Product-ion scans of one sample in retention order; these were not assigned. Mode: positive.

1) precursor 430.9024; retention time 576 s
mz: 90.9736 121.9443 158.9595 159.9643 161.0125 173.0777 200.0937 213.8559 226.9439 300.8782 311.2922 322.8557 429.2877 429.3181
Relative: 13 11 100 13 13 12 11 12 47 22 26 11 12 21

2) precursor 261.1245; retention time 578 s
mz: 128.9885 131.0683 146.0555 147.0612 157.1367 174.0551 175.0579 176.0602 180.9608 188.0673 190.0794 235.1041 245.1147 261.1222
Relative: 11 9 23 29 9 11 100 30 10 17 9 9 11 31

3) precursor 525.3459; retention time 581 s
mz: 222.2172 235.1609 236.1758 263.1904 285.1414 286.1467 287.1385 313.1727 314.1762 315.1711 322.8570 327.1659 386.2015 525.3421
Relative: 3 11 3 7 100 14 9 90 26 6 3 3 3 27

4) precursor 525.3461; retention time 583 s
mz: 63.9349 71.0119 138.0682 235.1623 263.1924 285.1418 286.1452 287.1431 288.1391 299.8294 313.1719 314.1776 315.0127 525.3461
Relative: 4 3 4 18 10 100 16 6 5 4 80 18 3 28

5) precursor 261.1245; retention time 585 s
mz: 72.0937 92.0605 94.9493 112.8493 130.0613 133.0475 134.0591 147.0608 174.0525 175.0576 176.0636 188.0628 248.1160 261.1245
Relative: 14 12 15 14 24 14 17 20 12 100 16 23 13 33

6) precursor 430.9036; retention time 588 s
mz: 90.9732 158.9600 159.9626 184.8802 197.1280 218.1472 226.9436 252.8663 300.8823 322.8667 372.2347 385.2210 386.2993 429.2771
Relative: 10 100 16 9 11 9 24 10 11 11 10 12 9 13

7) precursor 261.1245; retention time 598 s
mz: 101.8621 129.0540 146.0554 161.0428 163.0964 168.1132 174.0466 175.0568 176.0579 188.0699 246.1118 247.1363 248.1223 261.1230
Relative: 8 8 10 9 9 8 8 100 18 9 16 9 9 14

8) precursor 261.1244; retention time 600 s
mz: 146.0569 147.0641 160.1102 162.0490 175.0585 175.9153 188.0656 189.0687 190.0778 214.2342 230.0945 246.1180 247.1248 261.1263
Relative: 11 15 11 11 100 12 22 18 12 11 11 12 16 39

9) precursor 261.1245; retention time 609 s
mz: 146.0536 147.0637 156.1459 172.0743 175.0578 176.0630 177.0595 201.0458 203.0817 218.0885 221.7490 243.0912 247.1395 261.1247
Relative: 10 29 10 11 100 28 11 11 10 10 11 10 12 28

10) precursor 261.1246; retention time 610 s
mz: 46.9694 114.9721 124.9209 131.0683 132.0699 144.0923 146.0554 175.0572 176.0588 188.0655 189.0699 196.0125 256.9056 261.1265
Relative: 12 13 10 9 10 15 10 100 14 23 16 10 12 18

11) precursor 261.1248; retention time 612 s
mz: 99.9122 103.9322 133.0492 143.1270 175.0565 176.0627 188.0650 189.0714 221.0446 230.1230 245.1128 248.1329 249.1454 261.1249
Relative: 22 19 20 18 100 51 53 18 17 16 28 16 18 72

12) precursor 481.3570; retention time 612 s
mz: 81.0268 170.8710 240.9098 263.1909 264.1979 266.9975 295.9399 298.8864 312.1762 313.1748 343.2082 350.2614 414.2952 481.3568
Relative: 11 10 16 40 11 10 11 10 16 37 9 9 10 100

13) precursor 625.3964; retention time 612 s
mz: 226.9456 275.7292 298.2781 308.8911 313.1705 335.2099 336.2143 337.1819 385.1925 386.1921 404.8477 507.9709 585.5319 625.4011
Relative: 9 4 4 6 12 100 32 4 38 5 5 4 4 6

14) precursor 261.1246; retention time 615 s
mz: 94.0522 145.1065 158.0581 160.1128 161.0352 170.8814 174.0525 175.0570 189.0714 223.1284 248.1279 249.1133 259.1165 261.1229
Relative: 17 20 14 16 17 15 15 100 19 14 15 14 14 25

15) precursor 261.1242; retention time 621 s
mz: 104.9261 124.1175 146.0568 162.0520 172.0743 175.0578 176.0615 180.1296 188.0631 191.7750 242.9021 245.1143 248.1297 261.1242
Relative: 15 12 27 17 15 100 22 12 46 14 14 15 14 26

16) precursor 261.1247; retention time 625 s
mz: 134.0453 134.1490 146.0554 147.0610 161.9705 175.0572 176.0629 177.0701 187.0421 188.0645 189.0714 230.1109 259.1037 261.1214
Relative: 15 11 16 30 12 100 15 12 12 34 17 12 12 34

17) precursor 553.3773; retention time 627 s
mz: 98.9068 158.9614 225.9898 234.9395 263.1898 264.1964 312.1668 313.1730 314.1739 315.1732 316.1800 551.3391 551.6150 553.3761
Relative: 1 2 1 1 7 1 2 100 24 10 2 2 2 28

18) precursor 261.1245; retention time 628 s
mz: 74.9778 77.0484 117.0524 147.0601 175.0571 176.0597 177.0595 188.0363 188.0646 189.0858 230.1079 233.1115 245.1111 261.1243
Relative: 13 15 15 23 100 31 14 13 17 14 14 13 13 24

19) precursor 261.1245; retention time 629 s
mz: 106.0682 130.0615 133.0431 138.8406 146.0635 147.0636 175.0576 176.0634 188.0643 190.0783 219.1001 245.1143 246.1180 259.0845
Relative: 10 8 9 9 9 17 100 18 27 10 9 9 9 9

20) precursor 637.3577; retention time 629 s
mz: 158.9587 159.9649 177.0886 226.9462 227.9465 228.9477 294.1428 322.8558 362.9208 451.0346 569.3706 570.3744 571.3726 572.3760
Relative: 10 2 2 35 3 3 2 2 5 2 100 32 7 4

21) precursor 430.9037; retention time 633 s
mz: 90.9741 92.9789 156.9822 158.9598 193.0967 198.9418 226.9445 242.1122 295.3243 407.6661 416.2286 417.2152 429.3024 429.3961
Relative: 9 10 11 100 10 10 65 25 11 9 12 10 25 12

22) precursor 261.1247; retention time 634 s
mz: 48.0442 124.0709 133.0491 162.0490 171.8005 174.0545 175.0577 176.0631 177.0727 177.1521 189.0700 204.1004 217.1114 261.1252
Relative: 17 16 34 18 19 19 100 22 17 24 17 17 19 40

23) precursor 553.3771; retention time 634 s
mz: 226.9507 249.2201 263.1911 264.1958 268.0939 278.9523 285.8612 290.0770 313.1721 314.1759 315.1697 509.2808 551.3507 553.3757
Relative: 3 3 14 2 2 2 3 3 100 29 9 3 3 25

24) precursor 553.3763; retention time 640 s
mz: 184.8803 211.0322 212.0968 253.0815 258.1449 263.1873 291.1587 313.1736 314.1764 368.8960 538.4506 550.6078 551.3342 553.3771
Relative: 3 3 3 3 3 7 3 100 23 3 3 3 6 27

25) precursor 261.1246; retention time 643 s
mz: 77.9449 132.0767 146.0567 147.0645 175.0572 176.0623 181.1428 186.0505 188.0667 189.0742 202.0793 247.1207 248.1325 261.1256
Relative: 14 12 13 11 100 23 17 11 23 14 13 11 12 70

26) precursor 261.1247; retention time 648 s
mz: 96.0671 118.0595 146.0592 150.0184 158.0581 162.1579 175.0574 175.8600 176.0605 188.0667 202.0850 234.1261 248.1171 261.1229
Relative: 12 13 13 15 13 14 100 12 25 23 29 13 23 52

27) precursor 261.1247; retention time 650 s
mz: 114.8826 130.1477 146.0554 147.0636 175.0573 176.0635 186.2052 189.0684 225.1474 229.0742 232.1036 248.1274 249.1228 261.1211
Relative: 14 13 26 22 100 24 17 14 14 14 13 14 13 41

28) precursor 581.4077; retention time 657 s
mz: 158.9606 226.9437 242.9171 243.9386 263.1907 291.2206 313.1743 314.1788 315.1658 341.2043 342.2058 343.2044 352.8309 581.4077
Relative: 20 9 10 9 8 9 100 15 12 71 20 6 8 50

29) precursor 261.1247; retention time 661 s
mz: 128.0572 147.0619 175.0596 176.0635 188.0724 188.8500 202.0822 234.1170 244.0986 245.1131 247.1135 247.1226 248.0878 253.1701
Relative: 12 29 100 23 17 15 13 13 13 13 12 11 17 15

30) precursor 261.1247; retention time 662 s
mz: 145.0178 146.0544 160.1228 175.0585 176.0656 177.0595 188.0633 189.0676 228.1359 242.9145 245.1143 246.9988 247.1236 261.1245
Relative: 11 9 10 100 19 10 10 12 11 10 10 10 12 15

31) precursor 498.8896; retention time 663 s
mz: 73.0681 90.9734 126.9948 156.9822 158.9596 162.9999 226.9452 230.9208 287.1474 310.3385 390.8435 457.2869 496.3103 496.8141
Relative: 7 12 8 10 100 8 86 6 7 7 7 7 16 12

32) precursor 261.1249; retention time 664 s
mz: 89.0173 118.9950 119.9908 130.0569 162.0480 175.0577 176.0627 188.0650 189.0741 234.0957 245.1114 247.0144 259.1306 261.1247
Relative: 18 19 16 17 18 100 51 28 26 17 30 18 17 79

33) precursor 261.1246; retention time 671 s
mz: 90.8925 91.9251 98.1171 147.0610 163.9995 175.0589 176.0605 187.0639 188.0669 189.0709 205.2273 247.1283 248.1227 261.1223
Relative: 11 13 11 11 10 100 17 12 21 10 11 10 17 46

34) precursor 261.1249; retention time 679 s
mz: 101.0827 112.9486 132.0425 146.0569 147.0621 160.0700 175.0573 176.0634 200.1022 231.0956 244.1002 248.1235 259.1517 261.1285
Relative: 16 17 14 16 26 15 100 26 15 14 16 38 16 24

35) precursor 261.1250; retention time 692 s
mz: 108.0811 127.8277 146.0580 147.0730 148.0742 159.0650 166.9341 175.0578 176.0659 188.0659 236.1178 241.7812 248.1216 261.1288
Relative: 19 25 17 23 19 18 24 100 17 29 22 18 26 29

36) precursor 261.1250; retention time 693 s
mz: 134.0684 146.0551 148.0685 149.0528 158.0581 160.8233 161.1060 175.0581 176.0681 183.2154 188.0620 232.1127 249.1338 261.1250
Relative: 15 13 14 14 14 13 13 100 30 14 27 13 13 21

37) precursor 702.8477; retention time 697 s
mz: 153.0964 158.9606 185.9474 226.9450 227.9528 294.9298 295.9340 332.1606 349.1158 362.9161 430.9026 451.9011 492.8389 669.4811
Relative: 3 6 3 100 8 17 3 3 3 31 7 3 3 4

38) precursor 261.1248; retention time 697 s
mz: 143.8537 147.0610 175.0583 175.7967 176.0580 182.0918 188.0649 189.0621 189.0804 200.0712 214.0596 235.0005 245.1081 261.1251
Relative: 25 28 100 20 22 20 37 19 21 19 19 26 19 57

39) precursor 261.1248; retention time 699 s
mz: 89.0511 103.1267 147.0629 151.0434 151.1803 163.0152 175.0601 185.0995 188.0627 189.0715 217.0822 232.1157 245.1201 248.1238
Relative: 12 13 34 12 16 13 100 11 12 10 11 12 11 18

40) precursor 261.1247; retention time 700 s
mz: 90.0884 147.0633 149.9186 162.0516 175.0588 176.0616 181.1321 188.0648 189.0708 216.0840 222.2647 237.0050 247.1207 248.1285
Relative: 16 25 16 15 100 21 14 21 15 15 16 14 19 23

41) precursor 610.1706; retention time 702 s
mz: 149.0398 221.0783 222.0802 226.9451 239.0901 266.9913 281.0452 282.0441 285.0021 299.0555 355.0616 356.0621 357.0601 400.9722
Relative: 10 26 7 10 22 15 17 8 16 18 100 25 23 18

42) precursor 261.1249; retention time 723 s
mz: 146.0545 147.1575 162.0490 175.0570 176.0645 188.0703 189.0682 201.1277 231.0866 244.1064 245.1133 247.1239 253.7940 261.1266
Relative: 39 28 22 94 25 24 23 30 19 18 25 27 29 100

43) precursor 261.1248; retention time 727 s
mz: 56.9918 109.9960 130.0569 147.0607 162.0541 162.1073 175.0607 176.0605 188.0657 245.1127 248.1198 249.1071 249.1416 261.1230
Relative: 15 14 14 19 14 14 100 21 14 16 27 15 16 67

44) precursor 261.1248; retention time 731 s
mz: 47.9698 130.0606 133.0546 147.0670 164.9152 175.0587 176.0657 177.0728 188.0649 200.0966 245.1094 246.1181 247.1282 261.1267
Relative: 20 34 24 43 25 100 37 20 43 22 37 36 21 90

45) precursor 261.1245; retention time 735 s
mz: 119.8492 131.0683 133.0501 134.0592 143.0128 146.0589 162.9847 175.0581 188.0663 188.0909 189.0680 245.1148 259.1998 261.1249
Relative: 18 19 16 19 18 21 16 96 18 16 19 21 16 100

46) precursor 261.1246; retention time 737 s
mz: 66.9338 90.1054 113.9316 139.0821 146.0568 147.0607 154.0652 175.0581 177.0648 216.1339 247.1219 248.1217 259.1262 261.1224
Relative: 21 25 20 19 21 23 19 100 22 19 34 59 20 35

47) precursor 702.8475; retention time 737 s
mz: 158.9246 158.9607 220.0994 226.9450 227.9456 228.9538 294.9320 327.2168 362.9175 430.9041 437.1733 569.3582 570.3504 679.7619
Relative: 3 9 3 100 5 4 12 5 40 12 4 4 3 3

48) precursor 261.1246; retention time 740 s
mz: 94.0657 107.0373 116.1139 162.0505 175.0569 176.0686 186.0478 187.0488 188.0659 244.1064 246.1368 247.1285 248.1246 261.1248
Relative: 13 17 13 13 100 14 22 12 20 17 12 13 15 39

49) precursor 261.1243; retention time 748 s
mz: 108.0604 110.1066 139.1103 171.9831 172.1083 175.0580 175.0933 177.0701 188.0648 219.0796 226.1753 247.1344 248.1255 261.1230
Relative: 16 16 15 14 15 100 14 16 38 15 14 15 14 30

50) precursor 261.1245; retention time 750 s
mz: 134.0569 135.8546 136.1097 146.0608 147.0625 173.1720 175.0574 176.0615 176.0975 188.0651 189.0715 249.1417 258.1122 261.1236
Relative: 14 14 18 17 25 15 100 35 13 18 14 26 14 47

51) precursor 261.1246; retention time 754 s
mz: 130.0570 138.1805 146.0532 147.0682 148.0637 151.1070 175.0576 187.0483 188.0657 189.0770 190.0711 245.1101 248.1245 261.1230
Relative: 14 16 12 19 14 14 100 13 22 32 13 14 23 45

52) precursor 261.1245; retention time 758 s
mz: 75.0123 78.9367 96.9249 111.8815 139.8314 146.0545 149.9381 157.0296 162.0491 175.0596 176.0614 187.0530 245.1111 248.1254
Relative: 16 16 16 18 15 15 16 16 18 100 16 16 21 30

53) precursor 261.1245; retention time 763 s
mz: 80.9659 147.0682 159.8889 166.7928 175.0586 176.0619 178.2048 188.0718 219.0933 231.8128 234.1140 245.1177 247.1224 261.1234
Relative: 17 20 17 19 100 18 15 21 15 19 16 18 16 40

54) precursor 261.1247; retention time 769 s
mz: 62.9937 133.0753 146.0545 147.1020 174.0473 175.0590 176.0626 182.8737 208.1125 233.1108 246.1275 247.1145 248.1212 261.1278
Relative: 17 18 21 19 18 100 17 19 18 21 20 30 21 28

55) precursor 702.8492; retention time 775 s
mz: 119.0601 158.9602 194.0764 226.8579 226.9448 227.9497 228.9467 257.8151 294.9285 362.9193 363.9177 364.9207 430.9023 504.8691
Relative: 2 10 2 2 100 3 4 2 18 23 3 4 15 2

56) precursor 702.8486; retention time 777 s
mz: 158.9601 167.0498 174.0342 226.9454 227.9473 256.1316 259.8215 292.9540 294.9294 362.9158 430.9012 446.1690 498.8873 637.4598
Relative: 12 3 3 100 6 3 3 3 21 36 9 3 5 3

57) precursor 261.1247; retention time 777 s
mz: 94.0619 133.0868 138.8688 146.0579 147.0615 159.0787 159.9518 172.0874 175.0596 176.0609 188.0666 236.7999 248.1245 261.1238
Relative: 13 13 14 21 13 12 14 12 44 17 25 14 20 100

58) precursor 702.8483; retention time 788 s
mz: 158.9595 207.7654 226.9453 227.1926 227.9493 239.0888 242.9176 294.9296 299.0530 335.3292 336.9155 362.9171 363.9214 430.9023
Relative: 22 4 100 4 8 6 4 15 4 4 4 45 8 5

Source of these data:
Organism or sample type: Pseudomonas aeruginosa
Mass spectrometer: maXis
Method: maXis
Strain: clinical isolate
Extract: crude extract
Study: Pseudomonas aeruginosa clinic isolates crude extraction Dataset
